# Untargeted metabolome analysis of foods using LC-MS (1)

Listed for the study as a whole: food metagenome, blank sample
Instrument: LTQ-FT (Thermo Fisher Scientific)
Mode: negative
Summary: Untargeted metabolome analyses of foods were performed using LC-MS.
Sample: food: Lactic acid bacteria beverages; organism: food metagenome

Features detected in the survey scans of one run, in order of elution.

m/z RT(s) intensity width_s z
703.207 778 8.1e3 10 -
520.160 778 7.9e3 14 -
1110.402 778 7.1e3 12 -
1110.342 778 6.5e3 14 -
516.731 778 4.5e3 16 -
917.137 778 4.3e3 20 -
849.191 778 4.2e3 20 -
751.212 778 4.2e3 20 -
448.822 778 3.8e3 14 -
690.487 780 2.5e4 12 -
485.152 780 1.7e4 50 1
394.570 780 1.3e4 18 -
693.209 780 1.0e4 40 -
920.637 780 9.1e3 17 -
1104.760 780 8.9e3 8 -
513.194 780 7.3e3 10 -
954.923 780 6.7e3 16 -
855.263 780 5.5e3 8 -
516.855 780 4.7e3 14 -
451.104 780 3.8e3 16 -
421.075 782 1.9e4 40 -
791.223 782 1.7e4 20 1
531.157 782 1.6e4 38 -
853.224 782 1.5e4 18 -
424.921 782 1.3e4 26 -
678.096 782 1.1e4 12 -
517.141 782 9.0e3 16 -
846.283 782 6.1e3 22 -
895.265 782 5.4e3 10 -
1072.352 782 4.5e3 14 -
633.129 782 4.0e3 12 -
614.194 782 3.9e3 18 -
755.246 784 2.5e4 18 1
449.107 784 1.3e4 22 -
904.275 784 6.4e3 10 -
421.066 784 4.8e3 38 -
613.780 786 2.2e4 12 -
413.130 786 1.5e4 14 -
489.146 786 1.3e4 14 -
511.107 786 1.2e4 26 -
865.165 786 1.1e4 38 1
606.262 786 1.0e4 14 -
1104.782 786 1.0e4 16 -
647.204 786 9.2e3 54 -
461.047 786 8.9e3 18 -
773.257 786 8.8e3 16 -
708.221 786 5.5e3 14 -
368.267 786 4.4e3 26 -
556.200 788 2.5e4 12 -
844.294 788 1.8e4 10 -
814.196 788 1.5e4 20 -
712.224 788 1.3e4 50 -
754.226 788 7.6e3 22 -
503.117 788 7.0e3 16 -
180.059 788 6.7e3 22 -
535.151 788 6.3e3 8 -
643.195 788 5.8e3 10 -
815.335 788 5.4e3 12 -
642.166 788 5.3e3 10 -
1109.306 788 5.2e3 16 -
819.161 788 4.9e3 14 -
538.209 788 4.8e3 8 -
619.149 788 4.5e3 12 -
368.276 788 4.4e3 22 -
878.327 790 2.2e4 12 1
341.103 790 1.9e4 22 -
620.241 790 1.7e4 14 -
536.211 790 1.4e4 10 -
455.102 790 1.3e4 20 -
523.048 790 1.1e4 27 -
207.051 790 1.0e4 32 -
384.188 790 7.7e3 12 -
425.070 790 7.7e3 14 -
1230.475 790 7.7e3 8 -
530.183 790 6.2e3 10 -
545.131 790 5.8e3 34 -
412.110 790 5.6e3 14 -
513.146 790 5.3e3 43 -
948.379 790 5.3e3 10 -
565.609 790 4.7e3 26 -
383.120 790 4.4e3 10 -
649.184 790 4.3e3 12 -
471.068 790 4.0e3 16 -
613.789 792 2.3e4 12 -
452.141 792 2.0e4 12 -
589.284 792 1.9e4 10 -
552.405 792 1.6e4 18 -
759.241 792 1.5e4 19 -
459.147 792 1.4e4 10 -
718.126 792 7.2e3 34 -
565.118 792 6.0e3 32 -
441.034 792 5.8e3 18 -
507.074 792 5.1e3 10 -
750.993 792 4.3e3 52 -
412.031 792 3.9e3 12 -
471.135 792 3.7e3 19 -
587.242 794 2.1e4 12 -
467.141 794 1.2e4 26 -
570.216 794 1.0e4 10 -
226.065 794 8.5e3 49 -
